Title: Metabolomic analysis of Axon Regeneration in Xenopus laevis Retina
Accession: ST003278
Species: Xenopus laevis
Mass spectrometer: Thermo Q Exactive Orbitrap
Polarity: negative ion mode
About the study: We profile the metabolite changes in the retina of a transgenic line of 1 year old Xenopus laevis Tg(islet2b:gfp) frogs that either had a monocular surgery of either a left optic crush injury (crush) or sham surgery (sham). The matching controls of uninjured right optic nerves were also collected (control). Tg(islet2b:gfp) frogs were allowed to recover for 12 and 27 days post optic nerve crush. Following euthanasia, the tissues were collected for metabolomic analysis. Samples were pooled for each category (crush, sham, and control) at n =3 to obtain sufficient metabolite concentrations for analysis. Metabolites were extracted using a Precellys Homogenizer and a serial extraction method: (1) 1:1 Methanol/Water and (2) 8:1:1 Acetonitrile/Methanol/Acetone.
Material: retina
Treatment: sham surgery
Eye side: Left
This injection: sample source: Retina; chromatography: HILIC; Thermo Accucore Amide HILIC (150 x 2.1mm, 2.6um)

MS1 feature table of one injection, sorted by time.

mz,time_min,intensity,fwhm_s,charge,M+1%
177.865,0.05,2.6e4,6,-,-
178.815,0.05,1.4e4,5,-,-
180.899,0.08,3.0e4,6,-,-
235.926,0.13,2.3e4,7,-,-
189.920,0.13,1.8e4,6,-,-
209.833,0.15,8.6e4,4,-,-
134.894,0.15,8.5e4,3,-,-
225.897,0.15,4.4e4,4,-,-
128.959,0.15,3.8e4,4,-,-
137.008,0.15,3.6e4,4,-,-
145.923,0.15,3.5e4,3,-,-
217.865,0.15,3.3e4,4,-,-
248.961,0.15,3.0e4,4,-,-
132.922,0.15,3.0e4,3,-,-
99.925,0.15,2.7e4,6,-,-
173.926,0.15,2.3e4,4,-,-
163.897,0.15,2.1e4,3,-,-
203.844,0.15,2.0e4,6,-,-
117.928,0.15,1.7e4,3,-,-
227.894,0.15,1.7e4,6,-,-
142.928,0.15,1.7e4,3,-,-
161.849,0.15,1.5e4,3,-,-
316.948,0.15,1.4e4,4,-,-
233.931,0.15,1.3e4,5,-,-
163.846,0.15,1.2e4,6,-,-
303.914,0.15,1.2e4,4,-,-
181.889,0.15,1.1e4,3,-,-
135.894,0.15,9.7e3,4,-,-
157.862,0.15,9.0e3,6,-,-
174.955,0.15,8.3e3,4,-,-
159.859,0.15,7.8e3,5,-,-
249.942,0.15,7.1e3,5,-,-
165.894,0.15,5.9e3,5,-,-
224.827,0.15,5.6e3,7,-,-
118.923,0.15,5.1e3,4,-,-
150.889,0.17,3.8e4,4,-,-
136.891,0.17,3.0e4,3,-,-
169.863,0.17,2.4e4,4,-,-
218.817,0.17,2.3e4,4,-,-
220.814,0.17,2.1e4,4,-,-
190.928,0.17,1.9e4,5,-,-
152.886,0.17,1.6e4,4,-,-
153.868,0.17,1.5e4,3,-,-
171.860,0.17,1.5e4,3,-,-
131.915,0.17,1.3e4,4,-,-
189.931,0.17,1.0e4,4,-,-
114.933,0.17,8.4e3,4,-,-
275.880,0.17,7.9e3,3,-,-
146.921,0.17,7.7e3,7,-,-
285.909,0.17,7.5e3,7,-,-
275.824,0.17,5.8e3,7,-,-
136.861,0.26,8.6e4,3,-,-
167.836,0.26,5.1e4,18,-,-
128.959,0.26,3.7e4,4,-,-
107.993,0.26,2.5e4,8,-,-
91.001,0.26,2.2e4,16,-,-
138.005,0.26,1.8e4,10,-,-
159.868,0.26,1.3e4,5,-,-
443.679,0.26,1.2e4,15,-,-
224.803,0.26,8.5e3,6,-,-
173.828,0.26,6.7e3,16,-,-
467.716,0.26,5.9e3,15,-,-
91.011,0.26,5.8e3,14,-,-
90.979,0.26,4.9e3,10,-,-
164.835,0.27,7.1e4,4,-,-
138.859,0.27,6.1e4,5,-,-
180.972,0.27,5.0e4,5,-,-
142.896,0.27,2.4e4,5,-,-
129.975,0.27,1.8e4,10,-,-
186.001,0.27,1.3e4,5,-,-
195.806,0.27,7.8e3,6,-,-
104.953,0.27,7.6e3,17,-,-
181.837,0.27,7.0e3,10,-,-
179.840,0.27,6.7e3,12,-,-
221.800,0.29,7.5e4,5,-,-
172.090,0.31,7.8e3,9,-,-
384.161,0.31,5.1e3,18,-,-
190.928,0.34,8.3e4,4,-,-
198.808,0.34,5.4e4,17,-,-
180.899,0.34,4.7e4,7,-,-
159.869,0.34,4.1e4,5,-,-
196.811,0.34,4.0e4,15,-,-
259.816,0.34,3.9e4,12,-,-
105.959,0.34,3.8e4,9,-,-
138.005,0.34,3.1e4,8,-,-
144.923,0.34,2.9e4,12,-,-
441.681,0.34,2.9e4,15,-,-
200.805,0.34,2.8e4,14,-,-
231.932,0.34,2.8e4,10,-,-
439.684,0.34,2.2e4,16,-,-
125.899,0.34,1.6e4,10,-,-
172.091,0.34,1.5e4,12,-,-
174.094,0.34,1.4e4,13,-,-
197.803,0.34,1.4e4,15,-,-
197.812,0.34,1.3e4,17,-,-
159.844,0.34,1.2e4,5,-,-
172.083,0.34,1.2e4,9,-,-
224.803,0.34,1.2e4,5,-,-
437.688,0.34,1.2e4,10,-,-
190.004,0.34,1.1e4,17,-,-
169.834,0.34,9.3e3,12,-,-
267.848,0.34,8.9e3,10,-,-
469.713,0.34,8.1e3,15,-,-
181.860,0.34,8.0e3,15,-,-
209.061,0.34,7.6e3,15,-,-
245.947,0.34,7.2e3,9,-,-
211.830,0.34,6.0e3,6,-,-
201.122,0.34,5.3e3,25,-,-
346.187,0.34,4.9e3,4,-,-
102.901,0.34,4.8e3,13,-,-
187.861,0.36,2.7e4,5,-,-
194.988,0.36,2.1e4,18,-,-
236.096,0.36,1.2e4,17,-,-
100.904,0.36,6.1e3,16,-,-
307.961,0.38,7.1e4,12,-,-
381.160,0.38,6.2e4,13,1,19
128.959,0.38,3.9e4,6,-,-
142.896,0.38,3.7e4,7,-,-
107.993,0.38,3.0e4,8,-,-
144.991,0.38,2.8e4,24,-,-
309.959,0.38,2.6e4,16,-,-
102.956,0.38,2.5e4,6,-,-
82.953,0.38,2.1e4,15,-,-
328.128,0.38,1.8e4,13,-,-
92.927,0.38,1.4e4,4,-,-
314.113,0.38,1.0e4,7,-,-
306.967,0.38,9.2e3,8,-,-
171.870,0.38,8.2e3,16,-,-
179.863,0.38,8.2e3,16,-,-
135.004,0.38,7.6e3,12,-,-
258.047,0.38,7.0e3,18,-,-
321.103,0.38,6.9e3,18,-,-
94.924,0.38,6.6e3,14,-,-
84.950,0.38,6.5e3,13,-,-
445.676,0.38,6.4e3,6,-,-
236.081,0.38,5.3e3,12,-,-
139.896,0.38,5.0e3,24,-,-
318.087,0.38,4.9e3,17,-,-
137.008,0.39,5.0e4,4,1,7
68.994,0.39,3.1e4,23,-,-
287.085,0.43,6.1e4,18,-,-
189.931,0.43,3.2e4,17,-,-
102.956,0.43,2.5e4,3,-,-
256.050,0.43,2.1e4,18,-,-
118.013,0.43,1.3e4,8,-,-
228.994,0.43,1.1e4,18,-,-
252.109,0.43,8.1e3,9,-,-
146.891,0.43,7.4e3,13,-,-
246.125,0.43,6.7e3,28,-,-
219.090,0.43,5.8e3,10,-,-
87.722,0.43,5.0e3,9,-,-
471.710,0.43,4.8e3,15,-,-
421.227,0.45,7.3e4,9,1,23
157.870,0.45,6.7e4,7,-,-
128.959,0.45,6.3e4,4,-,-
186.103,0.45,5.7e4,18,1,14
214.135,0.45,5.5e4,17,-,-
248.961,0.45,5.3e4,12,-,-
159.869,0.45,4.6e4,6,-,-
209.833,0.45,4.6e4,16,-,-
148.006,0.45,4.2e4,13,-,-
178.815,0.45,3.9e4,12,-,-
105.959,0.45,3.2e4,15,-,-
236.087,0.45,3.1e4,17,-,-
316.948,0.45,3.0e4,7,-,-
129.975,0.45,2.8e4,4,-,-
173.084,0.45,2.5e4,16,-,-
391.189,0.45,2.4e4,30,1,29
336.078,0.45,2.0e4,18,-,-
264.935,0.45,2.0e4,5,-,-
196.947,0.45,1.8e4,7,-,-
179.902,0.45,1.7e4,5,-,-
152.925,0.45,1.6e4,6,-,-
136.909,0.45,1.5e4,13,-,-
126.880,0.45,1.5e4,5,-,-
119.946,0.45,1.5e4,6,-,-
191.855,0.45,1.5e4,13,-,-
332.922,0.45,1.4e4,17,-,-
325.185,0.45,1.4e4,6,-,-
384.936,0.45,1.3e4,7,-,-
262.976,0.45,1.3e4,25,-,-
170.944,0.45,1.3e4,6,-,-
156.056,0.45,1.3e4,6,-,-
98.906,0.45,1.2e4,16,-,-
232.764,0.45,1.2e4,5,-,-
214.880,0.45,1.1e4,5,-,-
159.844,0.45,1.1e4,7,-,-
192.928,0.45,1.1e4,18,-,-
260.141,0.45,1.0e4,13,-,-
118.930,0.45,9.8e3,7,-,-
232.109,0.45,9.6e3,18,-,-
128.877,0.45,9.5e3,8,-,-
197.963,0.45,9.3e3,8,-,-
173.926,0.45,9.2e3,16,-,-
161.849,0.45,9.1e3,18,-,-
249.099,0.45,8.8e3,6,-,-
238.932,0.45,8.1e3,8,-,-
117.018,0.45,7.9e3,6,-,-
121.003,0.45,7.9e3,15,-,-
163.846,0.45,7.8e3,6,-,-
